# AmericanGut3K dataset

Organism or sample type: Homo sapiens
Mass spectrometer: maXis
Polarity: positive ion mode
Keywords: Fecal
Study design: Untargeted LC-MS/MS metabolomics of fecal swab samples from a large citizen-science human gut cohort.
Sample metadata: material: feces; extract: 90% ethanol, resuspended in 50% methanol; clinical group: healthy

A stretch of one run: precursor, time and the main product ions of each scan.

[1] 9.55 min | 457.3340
#m/z RA
457.3382 1000
160.9785 70
454.3394 66
455.3015 64
120.9655 59
107.9456 57
89.0588 55
265.1675 51
412.2535 48
191.1821 44

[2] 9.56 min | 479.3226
#m/z RA
98.9821 1000
479.3193 545
267.1708 143
435.3558 136
116.9911 116
254.2825 80
270.3110 73
167.0663 68
198.0857 68
268.1753 58

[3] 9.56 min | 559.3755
#m/z RA
559.3815 1000
124.0836 229
556.3803 146
557.3718 117
87.0420 112
333.1540 100
556.5236 95
332.8017 92
556.4468 92
133.0828 83

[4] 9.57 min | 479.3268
#m/z RA
98.9817 1000
479.3293 362
311.1394 190
435.3548 164
267.1671 123
436.3671 75
419.2445 65
124.9385 63
420.2665 59
465.3872 55

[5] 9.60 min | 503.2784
#m/z RA
503.2813 1000
501.3445 158
457.2740 122
139.0108 89
485.3556 76
344.9722 69
501.3896 58
195.1199 49
501.2808 49
315.2354 45

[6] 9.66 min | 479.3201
#m/z RA
479.3194 1000
98.9824 934
267.1681 254
435.3564 171
311.1328 165
124.9342 122
268.1668 81
288.9384 79
227.1989 74
192.1021 71

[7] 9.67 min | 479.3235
#m/z RA
98.9837 1000
479.3195 782
116.9963 268
436.3653 159
435.3487 138
267.1747 120
435.2056 76
89.0557 71
117.9998 63
476.3251 59

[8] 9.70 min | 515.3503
#m/z RA
515.3550 1000
98.9830 136
512.5067 134
513.3646 109
513.3369 106
513.4079 81
446.2419 77
84.0481 72
99.0456 72
239.0930 63

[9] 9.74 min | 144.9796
#m/z RA
121.9641 1000
144.9804 297
131.9602 181
122.9675 55

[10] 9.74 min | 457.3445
#m/z RA
457.3397 1000
396.0730 98
209.1218 92
449.1970 89
182.1171 83
166.0907 80
442.3174 71
98.9840 68
184.8865 65
235.0435 65

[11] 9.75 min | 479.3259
#m/z RA
479.3237 1000
98.9822 679
435.3574 237
87.0411 79
133.0860 74
329.1404 74
465.3478 72
476.2809 69
116.9920 62
124.9177 57

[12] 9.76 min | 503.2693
#m/z RA
501.3413 1000
87.0399 616
457.2766 552
459.3399 487
437.2283 385
259.1561 346
337.1532 346
459.3038 308
269.0956 295
409.0953 295

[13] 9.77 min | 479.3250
#m/z RA
479.3220 1000
98.9827 701
267.1721 226
124.9376 128
435.3701 108
175.1009 80
157.1191 75
476.3956 75
195.0089 66
227.1767 66

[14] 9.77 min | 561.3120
#m/z RA
559.3798 1000
559.5162 215
515.3198 123
546.5172 118
282.2838 91
299.3013 83
516.3110 73
191.8971 68
88.0444 63
399.2323 63

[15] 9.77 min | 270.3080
#m/z RA
85.0989 1000
240.2760 911
171.9663 822
99.0407 733
169.1583 533

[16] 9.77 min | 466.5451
#m/z RA
239.1473 1000
240.1658 942
267.1148 857
285.1862 800
150.1310 771
310.8373 714
410.3880 686
133.0860 628
132.0981 600
264.9964 600

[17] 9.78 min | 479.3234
#m/z RA
479.3250 1000
98.9816 327
436.3604 152
311.1269 84
435.3604 79
124.9353 72
473.4928 54
476.2378 54
145.0807 53
298.1717 47

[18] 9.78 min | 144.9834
#m/z RA
121.9645 1000
131.9606 353
144.9812 269

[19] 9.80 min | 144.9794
#m/z RA
121.9645 1000
144.9813 165
131.9603 123
129.9692 26

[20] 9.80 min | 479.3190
#m/z RA
479.3252 1000
98.9820 455
267.1782 130
119.0835 66
311.2991 66
116.9928 52
135.0803 52
267.1355 52
435.3438 50
449.1907 50

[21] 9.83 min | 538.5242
#m/z RA
264.2664 1000
282.2765 856
520.5128 672
521.5155 401
502.4961 250
480.3408 153
98.9822 114
536.6273 109
254.2519 91
333.2676 89

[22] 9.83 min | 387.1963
#m/z RA
387.1961 1000
385.2515 148
385.2195 123
324.3231 85
342.1959 72
385.1396 67
177.1151 63
341.1823 63
370.9701 60
93.0670 56

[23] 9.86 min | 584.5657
#m/z RA
584.5620 1000
582.3707 307
566.5502 285
268.2561 281
123.1182 227
298.3062 194
548.5385 194
567.5662 165
528.5514 133
268.2985 129

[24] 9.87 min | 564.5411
#m/z RA
264.2678 1000
562.3317 333
282.2797 318
546.5300 306
561.3267 271
310.3091 209
547.5246 189
265.2688 187
529.5173 164
561.4940 154

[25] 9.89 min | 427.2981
#m/z RA
427.3045 1000
90.9749 118
263.2408 112
289.3494 98
247.2439 96
369.4249 96
259.1693 81
184.1300 79
307.1792 79
411.2825 76

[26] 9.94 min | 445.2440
#m/z RA
445.2419 1000
399.2309 172
443.3004 159
443.3282 142
239.0833 75
400.2301 54
184.2046 48
443.2540 45
404.9748 41
183.0647 35

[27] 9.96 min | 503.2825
#m/z RA
503.2827 1000
457.2791 132
500.3878 69
121.0990 65
500.3052 63
501.3169 61
135.0829 59
361.3335 59
423.9630 43
399.2429 39

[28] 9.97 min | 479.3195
#m/z RA
479.3257 1000
98.9819 278
459.2927 69
267.1763 55
477.3708 47
116.9934 37
163.0654 37
283.2586 37
329.1895 37
140.0657 34

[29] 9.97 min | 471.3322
#m/z RA
471.3274 1000
469.3189 55
237.1387 53
265.1657 51
423.2519 47
225.1997 40
191.0854 38
468.2480 37
468.3224 37
469.2010 33

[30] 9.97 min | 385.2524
#m/z RA
385.2536 1000
383.2741 470
341.1982 386
99.0805 295
100.0745 189
337.1979 189
383.1916 182
282.2442 167
149.1341 159
364.3554 159

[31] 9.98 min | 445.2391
#m/z RA
445.2425 1000
443.3298 221
399.2298 122
400.2373 113
330.0825 59
187.0390 47
400.1896 44
384.2098 42
312.3208 41
443.2592 41

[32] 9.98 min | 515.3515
#m/z RA
515.3522 1000
98.9807 75
99.1175 61
230.1147 61
284.1668 56
351.2037 56
417.2588 56
513.5026 56
124.1191 54
512.4551 52

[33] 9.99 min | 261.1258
#m/z RA
261.1265 1000
187.0660 138
176.0722 54

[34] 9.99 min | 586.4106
#m/z RA
586.4080 1000
583.3618 450
292.2994 300
227.1979 259
283.2664 205
558.7198 177
371.2283 168
584.8156 168
584.4368 164
394.0063 155

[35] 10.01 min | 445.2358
#m/z RA
445.2378 1000
443.2968 230
443.3318 220
399.2297 67
442.4413 59
233.1532 50
278.1307 47
283.0975 42
365.9752 40
342.1877 37

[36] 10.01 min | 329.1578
#m/z RA
329.1586 1000
90.9784 169
327.1373 146
310.3054 140
230.1348 97
283.1516 91
247.1388 81
327.0852 68
152.9925 65
311.3167 55

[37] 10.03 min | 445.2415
#m/z RA
445.2386 1000
443.3423 218
443.2973 115
399.2299 111
208.9048 98
161.0838 53
175.1375 49
341.1961 49
379.1087 49
183.0494 43

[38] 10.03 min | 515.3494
#m/z RA
120.0819 1000
513.4288 968
158.9500 935
89.0587 903
468.4118 903
221.0685 839
308.8392 806
480.0051 806
455.3282 742
513.3011 710

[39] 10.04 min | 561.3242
#m/z RA
561.3267 1000
559.3802 820
559.5154 200
310.3103 134
124.0912 128
282.2784 103
515.3117 97
533.2056 83
457.2772 75
558.3484 75

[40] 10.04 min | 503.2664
#m/z RA
501.3530 1000
137.1067 741
500.3485 722
179.1065 648
457.3700 630
438.2029 555
501.3139 555
164.0834 518
458.2747 518
437.1745 500

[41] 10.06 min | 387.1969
#m/z RA
387.1986 1000
385.2536 249
177.1066 47
284.1571 45
301.1236 43
341.1870 43
183.0622 38
348.9863 38
133.0850 36
385.3369 36

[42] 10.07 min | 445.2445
#m/z RA
445.2414 1000
443.2977 234
443.3325 155
399.2351 88
140.1119 54
162.1353 52
373.2953 49
381.2562 47
400.2500 45
107.0840 40

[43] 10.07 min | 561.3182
#m/z RA
559.3789 1000
561.3226 959
559.5083 288
515.3194 120
331.1429 84
516.3218 83
124.0851 78
226.9472 57
118.9715 56
114.0883 54

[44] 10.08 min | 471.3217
#m/z RA
469.3715 1000
468.1227 707
469.4820 683
270.9732 609
251.0445 585
302.9864 536
411.1995 536
425.2855 536
468.2788 512
468.4040 512

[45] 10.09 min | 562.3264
#m/z RA
559.3857 1000
560.3826 698
559.5208 453
515.3163 347
560.5222 241
282.2753 141
457.2885 141
186.0954 109
560.4603 101
129.0648 93

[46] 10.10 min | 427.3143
#m/z RA
336.3259 1000
90.9759 903
289.1093 903
258.9555 710
184.9857 678
265.2556 678
363.1463 613
291.1003 581
425.3320 581
423.4344 548

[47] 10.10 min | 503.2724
#m/z RA
501.2923 1000
501.3677 862
458.2779 810
457.2541 707
457.4033 690
342.8182 620
136.1195 466
500.3972 448
124.0492 431
164.8988 431

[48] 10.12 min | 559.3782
#m/z RA
559.3807 1000
557.3652 117
87.0457 110
515.3079 107
123.0912 79
231.1522 75
371.2200 75
508.4412 75
469.3341 58
210.0307 54

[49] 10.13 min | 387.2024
#m/z RA
341.1844 1000
385.2608 870
385.3304 330
204.1768 320
385.2055 300
199.1852 290
346.1858 270
371.2234 270
189.0812 220
342.1883 210

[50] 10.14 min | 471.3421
#m/z RA
87.0555 1000
430.0560 939
429.0067 878
264.2696 788
407.2715 788
466.6846 788
198.0128 697
184.0612 667
211.1061 606
223.0923 545

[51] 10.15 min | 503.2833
#m/z RA
503.2859 1000
457.2712 259
501.3651 213
439.2177 146
261.1661 113
339.1588 98
434.9624 91
202.8993 85
179.0209 82
95.0834 79

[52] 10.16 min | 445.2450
#m/z RA
445.2391 1000
443.3342 206
443.2984 128
399.2346 82
400.2336 70
324.1456 66
357.1835 58
341.1935 54
383.3055 54
111.1150 51

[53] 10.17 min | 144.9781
#m/z RA
121.9650 1000
144.9812 342
131.9614 168
103.9525 28
122.9686 27

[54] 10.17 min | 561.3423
#m/z RA
559.3811 1000
515.3227 217
310.3056 174
559.5144 147
559.3086 103
282.2745 101
124.0871 93
491.2010 79
516.3195 79
552.4971 72

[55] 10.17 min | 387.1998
#m/z RA
387.1973 1000
341.1887 151
385.2568 132
371.0083 61
206.0517 59
275.9843 59
283.1527 54
340.9820 44
371.2288 43
100.0730 41

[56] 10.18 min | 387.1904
#m/z RA
385.2564 1000
341.1942 340
261.0968 220
168.0812 176
283.1295 176
287.1381 126
341.1477 119
385.3749 113

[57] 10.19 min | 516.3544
#m/z RA
516.3563 1000
479.3207 577
513.3558 403
338.7826 236
250.0899 208
469.3037 201
261.2156 188
85.0464 181
271.2705 174
299.1043 167

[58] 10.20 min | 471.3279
#m/z RA
471.3278 1000
468.5416 147
434.2489 70
469.5464 65
465.0683 63
435.2383 59
468.2883 59
469.3051 56
401.1393 54
469.1995 54

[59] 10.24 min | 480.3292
#m/z RA
480.3286 1000
243.1746 269
124.9366 209
478.4485 209
87.0406 194
339.1856 194
228.1061 187
461.3792 179
310.8196 172
240.2368 164

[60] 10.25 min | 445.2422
#m/z RA
445.2396 1000
443.3345 208
399.2311 171
443.2932 122
400.2397 101
341.1844 82
306.9116 64
125.0926 58
311.1223 58
148.9791 47

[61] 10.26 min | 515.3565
#m/z RA
515.3548 1000
512.4943 61
90.9747 53
398.2733 53
327.2021 48
349.1733 45
240.0657 43
167.0314 41
351.0038 40
512.4587 40

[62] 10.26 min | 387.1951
#m/z RA
387.1993 1000
385.2517 342
385.3052 92
80.9547 57
319.1064 57
371.2226 47

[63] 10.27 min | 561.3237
#m/z RA
561.3267 1000
559.3860 593
559.5228 371
515.3209 95
310.3057 76
558.3535 71
457.2804 65
365.2344 64
379.7293 59
283.2062 51

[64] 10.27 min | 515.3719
#m/z RA
469.3051 1000
513.2781 833
201.1624 762
140.1409 738
503.9641 738
345.2462 643
284.2684 619
256.2639 595
357.1266 595
411.2712 571

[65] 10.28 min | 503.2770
#m/z RA
501.3452 1000
457.2819 788
501.2997 675
81.0267 362
399.2128 350
90.9714 337
337.2340 325
317.1760 300
461.0052 288
262.1112 275

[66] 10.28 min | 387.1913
#m/z RA
385.2550 1000
341.1887 654
194.0193 247
323.8322 185
378.3536 173
205.1277 142
295.1949 123
342.1824 111

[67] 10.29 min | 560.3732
#m/z RA
516.3272 1000
515.3220 716
255.1603 477
557.4028 468
171.1029 349
391.1299 321
341.1878 312
111.1147 284
519.2800 257
557.3630 257

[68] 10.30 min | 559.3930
#m/z RA
515.3176 1000
363.2259 884
149.1320 827
557.4996 769
175.1478 712
364.9798 712
510.5671 539
557.3539 500
99.0786 481
355.2544 481

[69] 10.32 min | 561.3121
#m/z RA
559.3834 1000
559.5120 456
515.3191 314
559.3292 142
282.2774 133
310.3217 112
516.3220 93
353.8755 86
439.2711 84
326.9399 79

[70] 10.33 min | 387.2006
#m/z RA
387.1974 1000
385.2600 198
283.1552 74
341.1747 54
105.0787 53
143.0715 49
343.2007 49
80.9445 47
148.9746 47
124.0869 42

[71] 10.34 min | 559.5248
#m/z RA
557.3741 1000
515.3226 708
557.3436 583
204.1292 569
135.0404 486
458.3014 472
325.1404 444
380.2158 431
282.2113 416
211.0285 375

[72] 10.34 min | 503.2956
#m/z RA
457.2842 1000
168.0731 434
501.3499 396
291.3031 368
501.3781 349
458.2919 311
123.1216 302
404.4775 264
268.2112 255
283.1439 255

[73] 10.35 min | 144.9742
#m/z RA
121.9647 1000
131.9611 246
118.9711 48
131.9197 38
116.9591 24
126.0852 21
123.9632 20

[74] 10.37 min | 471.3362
#m/z RA
471.3300 1000
121.0879 76
354.2718 70
469.2285 70
336.9867 67
469.3511 65
468.4352 58
469.3177 47
408.7906 45
468.5467 36

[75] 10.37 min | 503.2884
#m/z RA
457.2777 1000
501.3342 859
501.3792 561
353.2361 474
399.2353 474
458.2904 474
267.1169 456
343.2016 456
437.2583 456
445.2130 456

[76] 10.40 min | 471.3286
#m/z RA
471.3289 1000
469.5493 90
135.0085 85
449.2478 85
279.0979 78
433.4140 75
468.5379 75
211.0726 70
162.0890 67
427.4038 67

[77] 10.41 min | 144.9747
#m/z RA
121.9645 1000
131.9607 171
132.9645 46
103.9551 27
123.9611 27
104.0435 25
122.9640 25
133.9619 25

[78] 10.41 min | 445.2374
#m/z RA
445.2383 1000
443.3378 300
443.2980 223
399.2388 110
115.0756 54
357.1914 48
381.3148 48
291.2766 47
400.2360 45
165.9054 37

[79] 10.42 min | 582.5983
#m/z RA
282.2793 1000
537.5322 548
299.3037 356
281.2952 198
283.2833 127
562.5437 109
82.9445 79
538.5308 67
300.3023 65
361.1475 55

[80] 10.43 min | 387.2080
#m/z RA
385.2527 1000
341.1953 667
342.1945 211
385.2903 183
87.0449 156
339.3421 150
244.2595 89
319.0717 89
324.8384 89

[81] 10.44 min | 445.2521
#m/z RA
400.2337 1000
443.3182 983
399.2303 900
341.1969 750
401.1204 616
442.3636 550
203.1828 466
249.2238 433
342.1815 433
309.1908 400

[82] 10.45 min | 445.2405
#m/z RA
445.2419 1000
443.2993 412
399.2323 199
341.1891 95
352.6774 80
90.9752 70
222.9716 55
404.3533 51
187.0829 49
443.1208 47

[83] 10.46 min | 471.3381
#m/z RA
281.0038 1000
306.8911 700
468.2453 700
187.0729 625
109.1011 575
354.8192 550
468.7760 550
298.9897 450
451.3181 450
299.1786 425

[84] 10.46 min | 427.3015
#m/z RA
427.3040 1000
413.9251 105
311.2953 89
424.2839 89
80.9486 83
203.1064 83
424.4885 76
293.1138 73
308.1848 73
202.0355 70

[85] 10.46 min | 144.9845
#m/z RA
121.9647 1000
144.9819 293
131.9602 196
84.9886 27
122.9647 27
121.9024 24

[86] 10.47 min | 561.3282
#m/z RA
559.5161 1000
561.3243 116
559.3788 111
515.3197 22

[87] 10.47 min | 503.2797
#m/z RA
503.2805 1000
501.3619 120
458.2774 100
437.2325 85
457.2757 68
198.1218 47
317.2103 43
379.2503 43
436.9720 43
459.2916 38

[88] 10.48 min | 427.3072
#m/z RA
427.3021 1000
162.9987 85
425.2492 79
168.0564 62
261.0061 62
271.1519 58
381.9557 58
425.0002 58
151.0504 55
219.1379 51

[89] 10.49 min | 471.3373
#m/z RA
469.3808 1000
154.1274 830
394.2756 809
451.2885 766
128.1417 745
332.8366 639
81.0663 553
181.0348 553
332.9597 553
111.0780 532

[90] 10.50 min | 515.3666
#m/z RA
80.9467 1000
412.2724 942
474.9763 673
512.5328 673
513.3564 635
283.2668 577
513.3025 558
469.3105 539
294.9386 519
256.2624 481

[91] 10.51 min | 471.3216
#m/z RA
336.9759 1000
468.2558 674
345.2448 651
468.4137 651
117.0538 581
281.1125 558
468.3777 442
468.5423 442
469.5385 442
271.0495 372

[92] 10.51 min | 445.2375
#m/z RA
445.2376 1000
443.3352 141
443.2970 112
400.2398 78
399.2295 56
274.9480 51
231.0613 49
379.0092 49
233.1595 43
139.0792 40

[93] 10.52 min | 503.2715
#m/z RA
501.3367 1000
399.9022 291
457.2751 291
501.2971 282
367.2191 253
500.3322 233
437.1715 223
437.2016 204
444.9732 204
135.0541 194
